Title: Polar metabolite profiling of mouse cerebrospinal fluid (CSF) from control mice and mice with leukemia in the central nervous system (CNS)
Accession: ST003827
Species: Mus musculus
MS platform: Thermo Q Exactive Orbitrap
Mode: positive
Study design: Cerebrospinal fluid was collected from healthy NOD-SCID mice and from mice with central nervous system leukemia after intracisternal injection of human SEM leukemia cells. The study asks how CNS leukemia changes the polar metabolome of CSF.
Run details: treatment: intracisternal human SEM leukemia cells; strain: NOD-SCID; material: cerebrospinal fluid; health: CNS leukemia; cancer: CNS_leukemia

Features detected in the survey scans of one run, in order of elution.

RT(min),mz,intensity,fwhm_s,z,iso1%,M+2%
7.12,124.024,2.2e5,29,-,-,-
7.12,248.124,2.2e5,16,-,-,-
7.12,227.139,2.0e5,16,-,-,-
7.12,207.097,1.9e5,13,-,-,-
7.12,160.087,1.7e5,10,-,-,-
7.15,180.113,2.4e6,18,1,11,-
7.15,267.133,2.4e6,8,-,-,-
7.15,206.077,6.3e5,32,-,-,-
7.15,214.118,4.5e5,64,-,-,-
7.15,222.055,3.0e5,18,-,-,-
7.15,143.118,2.9e5,21,-,-,-
7.15,338.155,2.9e5,6,-,-,-
7.15,140.002,2.7e5,33,-,-,-
7.15,210.123,2.6e5,13,-,-,-
7.15,264.155,2.6e5,6,-,-,-
7.15,309.128,2.3e5,10,-,-,-
7.15,234.116,2.2e5,18,-,-,-
7.17,393.168,1.0e6,10,-,-,-
7.17,299.123,7.0e5,29,-,-,-
7.17,168.069,5.7e5,24,-,-,-
7.17,167.048,4.5e5,22,-,-,-
7.17,241.117,4.2e5,10,-,-,-
7.17,265.129,3.6e5,8,-,-,-
7.17,220.117,3.0e5,21,-,-,-
7.20,211.069,2.2e6,5,-,-,-
7.20,205.118,1.9e6,8,-,-,-
7.20,242.113,8.2e5,14,-,-,-
7.20,120.069,6.9e5,17,-,-,-
7.20,228.086,6.0e5,51,-,-,-
7.20,196.108,3.8e5,54,-,-,-
7.20,194.092,3.5e5,11,-,-,-
7.20,281.112,3.4e5,16,-,-,-
7.20,218.102,3.4e5,84,-,-,-
7.20,375.139,3.2e5,10,-,-,-
7.20,217.154,3.1e5,10,-,-,-
7.20,355.113,2.3e5,21,-,-,-
7.23,198.076,2.2e6,11,-,-,-
7.23,234.144,2.2e6,8,-,-,-
7.23,289.102,2.2e6,11,-,-,-
7.23,129.066,2.2e6,8,-,-,-
7.23,335.107,2.1e6,6,-,-,-
7.23,259.092,2.0e6,13,-,-,-
7.23,347.108,2.0e6,11,-,-,-
7.23,368.127,1.9e6,8,1,21,-
7.23,180.065,1.9e6,8,-,-,-
7.23,367.004,1.6e6,11,-,-,-
7.23,331.113,1.6e6,11,-,-,-
7.23,362.144,1.6e6,13,-,-,-
7.23,308.144,1.6e6,6,-,-,-
7.23,195.076,1.5e6,13,-,-,-
7.23,559.997,1.5e6,8,-,-,-
7.23,436.144,1.4e6,8,-,-,-
7.23,271.092,1.2e6,22,-,-,-
7.23,226.071,1.1e6,11,-,-,-
7.23,286.103,1.1e6,10,-,-,-
7.23,257.113,1.1e6,22,-,-,-
7.23,310.163,1.1e6,11,-,-,-
7.23,299.075,1.0e6,13,-,-,-
7.23,147.076,9.8e5,10,-,-,-
7.23,287.087,9.3e5,16,-,-,-
7.23,273.060,8.9e5,10,-,-,-
7.23,422.128,8.3e5,11,-,-,-
7.23,186.039,7.7e5,13,-,-,-
7.23,261.144,7.7e5,10,-,-,-
7.23,304.149,7.4e5,19,-,-,-
7.23,168.011,6.0e5,10,-,-,-
7.23,270.108,5.9e5,14,-,-,-
7.23,350.097,5.8e5,8,-,-,-
7.23,444.031,5.6e5,13,-,-,-
7.23,205.082,5.5e5,10,-,-,-
7.23,357.092,5.4e5,10,-,-,-
7.23,346.124,5.4e5,13,-,-,-
7.23,228.097,5.4e5,22,-,-,-
7.23,386.118,5.2e5,10,-,-,-
7.23,202.090,5.2e5,19,-,-,-
7.23,283.092,5.2e5,22,-,-,-
7.23,272.123,4.8e5,32,-,-,-
7.23,298.102,4.7e5,24,-,-,-
7.23,123.096,4.5e5,16,-,-,-
7.23,301.150,4.4e5,8,-,-,-
7.23,258.108,4.3e5,13,-,-,-
7.23,246.108,3.9e5,16,-,-,-
7.23,438.162,3.8e5,8,-,-,-
7.23,210.076,3.8e5,6,-,-,-
7.23,357.128,3.7e5,8,-,-,-
7.23,302.207,3.3e5,14,-,-,-
7.23,336.128,3.1e5,25,-,-,-
7.25,290.086,2.3e6,10,-,-,-
7.25,303.081,2.3e6,10,-,-,-
7.25,387.102,2.3e6,14,-,-,-
7.25,266.086,2.2e6,13,-,-,-
7.25,264.071,1.8e6,8,-,-,-
7.25,178.107,1.6e6,10,-,-,-
7.25,143.045,1.6e6,8,-,-,-
7.25,109.040,1.6e6,11,-,-,-
7.25,305.097,1.4e6,13,-,-,-
7.25,359.107,1.4e6,13,-,-,-
7.25,377.118,1.3e6,10,-,-,-
7.25,361.123,1.3e6,10,-,-,-
7.25,303.070,1.3e6,11,-,-,-
7.25,241.081,1.1e6,19,-,-,-
7.25,314.086,1.1e6,13,-,-,-
7.25,317.097,1.1e6,13,-,-,-
7.25,277.102,1.1e6,14,-,-,-
7.25,299.086,1.1e6,11,-,-,-
7.25,176.037,1.1e6,8,-,-,-
7.25,125.034,1.0e6,6,-,-,-
7.25,341.097,1.0e6,13,-,-,-
7.25,347.096,9.9e5,14,-,-,-
7.25,270.060,9.6e5,10,-,-,-
7.25,454.054,9.6e5,6,-,-,-
7.25,329.097,9.1e5,11,-,-,-
7.25,316.113,8.4e5,13,-,-,-
7.25,120.061,8.0e5,16,-,-,-
7.25,253.081,7.3e5,19,-,-,-
7.25,561.993,7.2e5,6,-,-,-
7.25,85.028,7.1e5,24,-,-,-
7.25,359.060,6.8e5,8,-,-,-
7.25,305.086,6.8e5,10,-,-,-
7.25,158.058,6.7e5,5,-,-,-
7.25,209.055,6.6e5,11,-,-,-
7.25,258.072,6.5e5,8,-,-,-
7.25,452.139,6.3e5,13,-,-,-
7.25,328.113,6.3e5,17,-,-,-
7.25,500.021,6.3e5,8,-,-,-
7.25,354.102,6.0e5,11,-,-,-
7.25,369.092,5.8e5,10,-,-,-
7.25,297.070,5.7e5,10,-,-,-
7.25,340.113,5.7e5,13,-,-,-
7.25,187.107,5.5e5,22,-,-,-
7.25,331.064,5.4e5,13,-,-,-
7.25,201.050,5.3e5,13,-,-,-
7.25,296.087,5.2e5,10,-,-,-
7.25,376.134,5.1e5,11,-,-,-
7.25,128.070,5.1e5,100,-,-,-
7.25,348.091,4.7e5,10,-,-,-
7.25,385.087,4.7e5,14,-,-,-
7.25,311.087,4.6e5,21,-,-,-
7.25,180.076,4.4e5,13,-,-,-
7.25,336.091,4.3e5,10,-,-,-
7.25,151.050,4.2e5,16,-,-,-
7.25,240.050,4.2e5,27,-,-,-
7.25,290.134,4.2e5,30,-,-,-
7.25,424.144,4.1e5,8,-,-,-
7.25,193.061,4.0e5,32,-,-,-
7.25,254.065,3.9e5,14,-,-,-
7.25,255.060,3.9e5,6,-,-,-
7.25,414.102,3.8e5,14,-,-,-
7.25,312.071,3.4e5,14,-,-,-
7.25,328.102,3.4e5,8,-,-,-
7.25,224.055,3.2e5,14,-,-,-
7.25,300.118,3.2e5,22,-,-,-
7.25,270.096,2.8e5,25,-,-,-
7.25,330.118,2.6e5,25,-,-,-
7.28,199.071,2.3e6,11,-,-,-
7.28,233.065,1.9e6,10,-,-,-
7.28,333.081,1.8e6,11,-,-,-
7.28,306.081,1.7e6,11,-,-,-
7.28,258.060,1.3e6,10,-,-,-
7.28,88.039,1.0e6,10,-,-,-
7.28,255.049,8.6e5,10,-,-,-
7.28,385.075,7.8e5,10,-,-,-
7.28,266.076,7.6e5,8,-,-,-
7.28,391.086,7.5e5,16,-,-,-
7.28,378.102,6.0e5,13,-,-,-
7.28,194.066,5.3e5,10,-,-,-
7.28,348.128,5.2e5,21,-,-,-
7.28,122.088,4.6e5,19,-,-,-
7.28,298.091,3.8e5,29,-,-,-
7.28,268.081,3.6e5,21,-,-,-
7.28,188.055,3.5e5,14,-,-,-
7.28,402.102,3.3e5,21,-,-,-
7.28,373.123,3.3e5,10,-,-,-
7.31,215.102,2.2e6,40,-,-,-
7.31,183.076,2.0e6,35,-,-,-
7.31,103.039,1.9e6,19,-,-,-
7.31,361.076,1.1e6,11,-,-,-
7.31,345.081,1.0e6,41,-,-,-
7.31,185.055,8.9e5,17,-,-,-
7.31,140.034,7.6e5,11,-,-,-
7.31,284.076,6.8e5,19,-,-,-
7.31,181.061,6.4e5,17,-,-,-
7.31,428.140,5.7e5,13,-,-,-
7.31,289.091,5.5e5,24,-,-,-
7.31,121.062,5.3e5,17,-,-,-
7.31,363.091,4.6e5,13,-,-,-
7.31,282.060,4.4e5,70,-,-,-
7.31,140.070,4.3e5,29,-,-,-
7.31,275.075,4.3e5,25,-,-,-
7.31,163.111,3.9e5,14,-,-,-
7.31,284.123,3.9e5,37,-,-,-
7.31,389.070,3.6e5,8,-,-,-
7.31,329.086,3.5e5,11,-,-,-
7.31,291.070,3.1e5,24,-,-,-
7.33,137.034,1.5e6,11,-,-,-
7.33,175.071,1.4e6,13,-,-,-
7.33,120.061,8.4e5,19,-,-,-
7.33,70.065,8.3e5,19,-,-,-
7.33,394.134,7.6e5,13,-,-,-
7.33,242.124,6.8e5,21,-,-,-
